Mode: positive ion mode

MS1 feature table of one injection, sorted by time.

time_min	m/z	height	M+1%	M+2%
11.92	163.991	8.1e0	-	-
11.93	130.973	2.4e1	-	-
11.94	507.277	2.5e1	-	-
11.94	112.518	2.1e1	-	-
11.94	158.009	1.9e1	-	-
11.94	130.010	1.3e1	-	-
11.95	489.277	4.5e1	-	-
11.95	125.974	1.0e1	-	-
11.95	665.459	8.1e0	-	-
11.96	139.994	4.4e1	-	-
11.96	223.991	1.5e1	-	-
11.97	839.503	2.6e1	-	-
11.97	128.955	2.1e1	-	-
11.97	141.992	1.4e1	-	-
11.97	529.262	8.1e0	-	-
11.97	165.990	1.6e1	-	-
11.98	573.445	1.6e1	-	-
11.98	142.998	1.1e1	-	-
11.98	101.509	1.0e1	-	-
11.98	556.436	8.1e0	-	-
12.00	184.990	3.8e1	-	-
12.00	110.524	8.1e0	-	-
12.02	512.420	1.6e1	-	-
12.02	101.074	1.2e1	-	-
12.03	402.297	1.5e1	-	-
12.03	112.970	1.2e1	-	-
12.03	140.964	1.1e1	-	-
12.03	313.242	3.8e1	-	-
12.03	446.321	1.2e1	-	-
12.03	337.308	1.2e1	-	-
12.04	468.394	2.5e1	-	-
12.04	467.368	1.9e1	-	-
12.05	291.255	3.9e1	-	-
12.05	143.965	3.0e1	-	-
12.05	141.001	2.2e1	-	-
12.05	498.402	2.1e1	-	-
12.05	381.347	1.5e1	-	-
12.05	125.970	1.1e1	-	-
12.05	313.909	1.1e1	-	-
12.06	424.371	4.7e1	-	-
12.06	291.260	4.1e1	-	-
12.06	111.986	1.2e1	-	-
12.06	101.070	1.0e1	-	-
12.08	352.316	2.0e1	-	-
12.08	137.966	1.2e1	-	-
12.08	896.438	8.1e0	-	-
12.08	112.520	1.8e1	-	-
12.10	402.297	2.3e1	-	-
12.10	241.894	1.7e1	-	-
12.10	841.526	9.1e0	-	-
12.10	438.393	9.1e0	-	-
12.11	393.331	1.4e1	-	-
12.11	130.012	1.3e1	-	-
12.11	108.964	8.1e0	-	-
12.12	415.304	2.3e1	-	-
12.12	223.993	1.5e1	-	-
12.13	115.968	2.8e1	-	-
12.14	597.305	1.9e1	-	-
12.14	158.007	1.7e1	-	-
12.14	856.521	9.1e0	-	-
12.15	184.993	3.0e1	-	-
12.15	371.280	1.9e1	-	-
12.16	893.433	8.1e0	-	-
12.17	598.310	1.4e1	-	-
12.17	394.341	1.0e1	-	-
12.17	619.294	9.1e0	-	-
12.18	128.956	2.1e1	-	-
12.18	114.972	8.1e0	-	-
12.19	336.268	8.1e0	-	-
12.20	165.991	1.7e1	-	-
12.20	100.014	1.2e1	-	-
12.20	101.011	9.5e0	-	-
12.21	839.503	2.8e1	-	-
12.21	459.337	9.1e0	-	-
12.22	101.074	1.4e1	-	-
12.22	335.282	1.4e1	-	-
12.24	895.431	1.4e1	-	-
12.24	117.964	1.2e1	-	-
12.25	158.010	1.6e1	-	-
12.26	141.000	2.3e1	-	-
12.26	125.974	1.1e1	-	-
12.26	243.887	1.1e1	-	-
12.28	433.246	1.0e1	-	-
12.29	144.989	1.1e1	-	-
12.30	184.992	3.6e1	-	-
12.30	165.988	1.4e1	-	-
12.30	156.994	1.2e1	-	-
12.30	454.386	1.1e1	-	-
12.30	140.963	1.3e1	-	-
12.31	143.965	2.8e1	-	-
12.31	182.969	2.3e1	-	-
12.31	223.997	2.0e1	-	-
12.31	371.281	1.1e1	-	-
12.32	139.992	4.7e1	-	-
12.32	141.961	3.6e1	-	-
12.33	137.966	9.1e0	-	-
12.33	130.007	8.1e0	-	-
12.34	349.295	1.2e1	-	-
12.34	100.963	8.1e0	-	-
12.35	335.275	2.0e1	-	-
